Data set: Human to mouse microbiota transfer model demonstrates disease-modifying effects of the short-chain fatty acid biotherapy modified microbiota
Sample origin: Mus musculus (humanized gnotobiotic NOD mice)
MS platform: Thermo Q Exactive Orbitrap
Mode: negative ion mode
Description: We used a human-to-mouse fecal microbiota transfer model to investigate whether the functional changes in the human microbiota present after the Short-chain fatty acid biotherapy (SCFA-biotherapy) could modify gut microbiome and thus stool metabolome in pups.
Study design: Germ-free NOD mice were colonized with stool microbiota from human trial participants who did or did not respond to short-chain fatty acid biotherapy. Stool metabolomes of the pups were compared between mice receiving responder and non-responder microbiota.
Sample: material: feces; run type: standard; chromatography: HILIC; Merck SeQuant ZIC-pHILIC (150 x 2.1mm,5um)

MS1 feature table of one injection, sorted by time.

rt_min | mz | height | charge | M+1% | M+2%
7.21 | 189.0771 | 3.4e4 | - | - | -
7.21 | 141.0921 | 3.1e4 | - | - | -
7.22 | 117.0393 | 9.6e4 | - | - | -
7.22 | 412.1195 | 8.2e4 | - | - | -
7.22 | 474.1205 | 5.7e4 | - | - | -
7.22 | 437.0027 | 4.7e4 | - | - | -
7.22 | 225.0751 | 4.7e4 | - | - | -
7.22 | 225.0355 | 3.9e4 | - | - | -
7.22 | 246.9810 | 3.4e4 | - | - | -
7.24 | 496.1031 | 1.2e5 | 1 | 28 | -
7.24 | 247.0563 | 1.1e5 | - | - | -
7.24 | 328.1376 | 7.6e4 | - | - | -
7.24 | 247.0175 | 5.3e4 | - | - | -
7.24 | 708.0297 | 5.3e4 | - | - | -
7.24 | 741.2633 | 4.0e4 | - | - | -
7.24 | 241.0392 | 3.9e4 | - | - | -
7.25 | 577.3274 | 8.6e4 | - | - | -
7.25 | 120.0164 | 4.6e4 | - | - | -
7.25 | 418.9170 | 3.8e4 | - | - | -
7.25 | 686.0479 | 3.5e4 | - | - | -
7.25 | 398.0778 | 3.4e4 | - | - | -
7.25 | 119.0310 | 3.1e4 | - | - | -
7.27 | 117.0421 | 1.6e5 | - | - | -
7.27 | 117.0625 | 1.3e5 | - | - | -
7.27 | 353.0203 | 9.5e4 | - | - | -
7.27 | 119.0033 | 4.5e4 | - | - | -
7.27 | 562.0473 | 3.3e4 | - | - | -
7.27 | 406.1119 | 3.2e4 | - | - | -
7.28 | 212.8348 | 5.1e4 | - | - | -
7.28 | 121.0218 | 3.6e4 | - | - | -
7.28 | 556.0389 | 3.0e4 | - | - | -
7.30 | 91.0220 | 1.2e5 | - | - | -
7.33 | 117.0469 | 1.6e5 | - | - | -
7.33 | 646.0295 | 4.2e4 | - | - | -
7.35 | 207.0774 | 1.1e5 | - | - | -
7.35 | 117.0673 | 1.0e5 | - | - | -
7.36 | 117.0479 | 1.3e5 | - | - | -
7.36 | 366.8440 | 3.1e4 | - | - | -
7.38 | 107.0362 | 6.7e4 | - | - | -
7.41 | 229.9352 | 3.5e4 | - | - | -
7.43 | 333.9884 | 4.1e4 | - | - | -
7.44 | 207.9451 | 5.6e4 | - | - | -
7.44 | 295.9068 | 3.4e4 | - | - | -
7.44 | 273.9169 | 3.3e4 | - | - | -
7.46 | 522.8055 | 8.9e4 | - | - | -
7.46 | 145.0870 | 4.0e4 | - | - | -
7.47 | 133.0507 | 8.4e4 | - | - | -
7.47 | 355.8727 | 7.1e4 | - | - | -
7.49 | 244.9057 | 1.9e5 | - | - | -
7.49 | 652.7888 | 3.8e4 | - | - | -
7.49 | 734.7328 | 3.3e4 | - | - | -
7.51 | 500.8201 | 9.2e4 | - | - | -
7.51 | 456.8330 | 8.9e4 | - | - | -
7.52 | 377.9826 | 7.3e4 | - | - | -
7.54 | 145.9707 | 7.4e4 | - | - | -
7.54 | 434.8426 | 6.5e4 | - | - | -
7.54 | 440.8869 | 6.4e4 | - | - | -
7.54 | 840.6978 | 4.2e4 | - | - | -
7.54 | 483.9468 | 4.1e4 | - | - | -
7.54 | 336.8986 | 3.1e4 | - | - | -
7.55 | 148.0629 | 2.3e5 | - | - | -
7.55 | 200.9418 | 5.7e4 | - | - | -
7.55 | 401.8709 | 4.9e4 | - | - | -
7.55 | 313.9091 | 4.5e4 | - | - | -
7.55 | 185.9632 | 3.2e4 | - | - | -
7.55 | 193.0506 | 3.0e4 | - | - | -
7.55 | 134.9731 | 3.0e4 | - | - | -
7.57 | 797.6607 | 1.1e5 | 1 | 22 | -
7.57 | 250.9398 | 4.6e4 | - | - | -
7.57 | 837.6527 | 4.3e4 | - | - | -
7.59 | 378.8859 | 7.8e4 | - | - | -
7.59 | 180.9262 | 7.3e4 | - | - | -
7.59 | 132.0567 | 5.5e4 | - | - | -
7.59 | 138.0560 | 4.0e4 | - | - | -
7.59 | 335.8998 | 3.8e4 | - | - | -
7.59 | 372.8779 | 3.2e4 | - | - | -
7.59 | 131.0713 | 3.0e4 | - | - | -
7.60 | 387.8375 | 1.3e5 | - | - | -
7.60 | 824.7250 | 7.4e4 | - | - | -
7.60 | 290.0293 | 5.3e4 | - | - | -
7.62 | 416.8415 | 2.3e5 | - | - | -
7.62 | 328.8782 | 1.2e5 | - | - | -
7.62 | 367.8814 | 9.8e4 | - | - | -
7.62 | 86.1891 | 8.9e4 | - | - | -
7.62 | 356.9038 | 8.2e4 | - | - | -
7.64 | 417.9750 | 5.2e4 | - | - | -
7.64 | 432.8154 | 3.1e4 | - | - | -
7.65 | 350.8696 | 1.9e5 | - | - | -
7.65 | 344.8777 | 7.9e4 | - | - | -
7.65 | 364.8737 | 6.1e4 | - | - | -
7.65 | 397.8599 | 5.2e4 | - | - | -
7.65 | 718.7602 | 4.5e4 | - | - | -
7.65 | 375.8685 | 4.3e4 | - | - | -
7.65 | 246.8975 | 4.1e4 | - | - | -
7.65 | 540.8152 | 3.9e4 | - | - | -
7.65 | 258.9091 | 3.7e4 | - | - | -
7.65 | 306.8972 | 3.5e4 | - | - | -
7.65 | 410.8253 | 3.3e4 | - | - | -
7.67 | 347.8857 | 1.5e5 | - | - | -
7.67 | 379.8813 | 4.0e4 | - | - | -
